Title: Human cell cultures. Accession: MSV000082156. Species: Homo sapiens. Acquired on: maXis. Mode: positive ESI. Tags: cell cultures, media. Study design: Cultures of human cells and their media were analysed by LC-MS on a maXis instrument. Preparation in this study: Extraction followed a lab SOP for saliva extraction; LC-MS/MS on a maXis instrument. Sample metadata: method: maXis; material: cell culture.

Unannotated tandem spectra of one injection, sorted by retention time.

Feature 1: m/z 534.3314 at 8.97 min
top (> 60 %) | 282.278, 363.173
high (25–60 %) | 419.238, 475.296
mid (5–25 %) | 281.296, 299.302, 307.108, 476.301, 251.052, 364.177

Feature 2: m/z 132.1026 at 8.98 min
top (> 60 %) | 132.101, 86.095
mid (5–25 %) | 121.027, 87.103, 122.966

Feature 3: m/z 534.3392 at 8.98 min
top (> 60 %) | 282.279
high (25–60 %) | 475.298, 251.043, 363.174, 419.239
mid (5–25 %) | 299.302, 352.304, 497.275, 307.119, 381.183

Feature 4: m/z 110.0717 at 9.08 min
top (> 60 %) | 110.070
high (25–60 %) | 99.511
mid (5–25 %) | 101.171
low (≤ 5 %) | 108.515

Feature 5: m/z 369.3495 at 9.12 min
top (> 60 %) | 369.350
high (25–60 %) | 257.236
mid (5–25 %) | 161.134, 123.043, 187.155, 140.081, 259.238, 351.257, 307.184, 137.053

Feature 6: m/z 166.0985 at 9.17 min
top (> 60 %) | 166.099
high (25–60 %) | 125.084
mid (5–25 %) | 120.075, 110.009

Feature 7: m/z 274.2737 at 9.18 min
top (> 60 %) | 274.273
mid (5–25 %) | 239.147
low (≤ 5 %) | 210.117, 254.248, 129.047

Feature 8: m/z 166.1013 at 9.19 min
top (> 60 %) | 166.101
mid (5–25 %) | 150.067, 109.081, 125.105, 125.083, 124.083, 149.124

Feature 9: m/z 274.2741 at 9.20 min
top (> 60 %) | 274.274
mid (5–25 %) | 98.065, 216.121, 221.123

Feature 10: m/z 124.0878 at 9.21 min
top (> 60 %) | 124.089
low (≤ 5 %) | 83.593, 96.214

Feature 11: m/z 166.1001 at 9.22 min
top (> 60 %) | 166.100
high (25–60 %) | 124.085

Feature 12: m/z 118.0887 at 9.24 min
top (> 60 %) | 118.088
mid (5–25 %) | 118.127, 118.222

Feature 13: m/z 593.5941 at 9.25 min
top (> 60 %) | 310.315, 327.341, 593.596
high (25–60 %) | 311.311
mid (5–25 %) | 533.307, 293.130, 123.081, 338.348, 150.071, 590.362

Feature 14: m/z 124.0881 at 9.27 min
top (> 60 %) | 124.087
mid (5–25 %) | 123.092

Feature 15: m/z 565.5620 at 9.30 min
top (> 60 %) | 310.313
high (25–60 %) | 282.279
mid (5–25 %) | 327.348, 562.518, 299.314, 458.253, 283.268, 137.093, 309.327, 239.127

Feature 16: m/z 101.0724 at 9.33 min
top (> 60 %) | 101.070
high (25–60 %) | 100.112
mid (5–25 %) | 100.077

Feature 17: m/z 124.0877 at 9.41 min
top (> 60 %) | 124.088
low (≤ 5 %) | 122.426

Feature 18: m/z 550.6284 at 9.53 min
top (> 60 %) | 550.628
mid (5–25 %) | 139.146, 111.059, 293.210, 281.305, 505.532, 311.076, 448.394, 509.303, 371.100

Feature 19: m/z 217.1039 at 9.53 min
top (> 60 %) | 173.990, 173.082
high (25–60 %) | 187.124

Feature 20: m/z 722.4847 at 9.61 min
top (> 60 %) | 663.455
high (25–60 %) | 664.460, 607.391, 439.199, 327.075, 495.261, 551.316
mid (5–25 %) | 685.438, 551.334, 496.272

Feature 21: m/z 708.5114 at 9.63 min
top (> 60 %) | 708.514, 607.390, 495.267, 663.458
high (25–60 %) | 608.397, 439.207, 383.143, 496.274, 551.329, 664.450

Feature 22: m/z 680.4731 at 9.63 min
top (> 60 %) | 663.455
high (25–60 %) | 607.407, 608.406, 664.461, 439.204, 551.328, 327.104, 664.500, 552.338
mid (5–25 %) | 496.252

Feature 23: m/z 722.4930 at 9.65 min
top (> 60 %) | 663.446, 551.325, 664.459, 495.268
high (25–60 %) | 663.486, 496.282, 685.431, 327.080, 607.391, 608.396

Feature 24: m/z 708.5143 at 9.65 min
top (> 60 %) | 663.449, 551.332
high (25–60 %) | 607.379, 495.268, 383.140, 706.504, 440.194, 439.198
mid (5–25 %) | 496.298, 608.392

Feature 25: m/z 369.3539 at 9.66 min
top (> 60 %) | 369.350
high (25–60 %) | 215.177, 161.134
mid (5–25 %) | 287.280, 355.068, 352.235, 136.086, 135.115, 94.073, 191.067

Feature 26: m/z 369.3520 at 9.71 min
top (> 60 %) | 369.352
mid (5–25 %) | 367.342, 205.097, 367.210, 187.149, 247.251, 235.127, 215.187, 123.115, 243.224

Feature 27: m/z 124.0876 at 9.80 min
top (> 60 %) | 124.087
low (≤ 5 %) | 107.052

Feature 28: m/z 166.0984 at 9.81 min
top (> 60 %) | 125.083, 124.086, 122.077
mid (5–25 %) | 149.070

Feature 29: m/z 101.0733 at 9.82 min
top (> 60 %) | 101.074
mid (5–25 %) | 99.975, 100.416, 100.152, 101.155
low (≤ 5 %) | 101.133

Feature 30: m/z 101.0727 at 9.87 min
top (> 60 %) | 101.072
mid (5–25 %) | 100.947, 100.110

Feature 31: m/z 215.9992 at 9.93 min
top (> 60 %) | 173.985
high (25–60 %) | 216.000, 175.089, 87.980, 176.101

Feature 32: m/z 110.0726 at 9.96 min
top (> 60 %) | 110.069, 88.004
high (25–60 %) | 101.946, 91.994, 98.963
mid (5–25 %) | 99.949, 88.112

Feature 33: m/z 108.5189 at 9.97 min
top (> 60 %) | 98.015
high (25–60 %) | 87.006, 97.010
mid (5–25 %) | 96.013, 86.007, 89.013, 101.952, 98.961, 90.988, 100.012

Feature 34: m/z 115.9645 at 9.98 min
top (> 60 %) | 115.965
mid (5–25 %) | 106.968
low (≤ 5 %) | 110.959

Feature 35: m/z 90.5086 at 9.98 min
top (> 60 %) | 87.006, 88.023, 83.999
high (25–60 %) | 88.005
mid (5–25 %) | 85.905

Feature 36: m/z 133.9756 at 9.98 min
top (> 60 %) | 115.965
high (25–60 %) | 133.973
mid (5–25 %) | 114.954, 116.951
low (≤ 5 %) | 116.936, 113.014, 128.952, 87.970, 117.013, 104.949

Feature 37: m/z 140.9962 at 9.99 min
top (> 60 %) | 96.972, 113.961
high (25–60 %) | 128.968, 97.969, 140.995, 130.971, 121.957, 117.962, 128.954, 131.959

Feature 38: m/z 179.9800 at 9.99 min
top (> 60 %) | 157.973
high (25–60 %) | 161.972, 139.969
mid (5–25 %) | 155.976, 136.091, 139.988, 114.956, 143.968, 158.934, 169.956

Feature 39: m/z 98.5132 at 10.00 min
top (> 60 %) | 87.006, 97.011
high (25–60 %) | 96.011
mid (5–25 %) | 77.999, 88.005, 79.016, 92.949, 88.022, 90.993, 91.988

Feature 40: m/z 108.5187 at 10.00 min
top (> 60 %) | 98.015
high (25–60 %) | 87.004, 86.015, 96.006
mid (5–25 %) | 100.018, 90.948
low (≤ 5 %) | 89.009, 100.101

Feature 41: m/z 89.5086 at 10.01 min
top (> 60 %) | 87.003
mid (5–25 %) | 79.001, 87.745
low (≤ 5 %) | 87.136
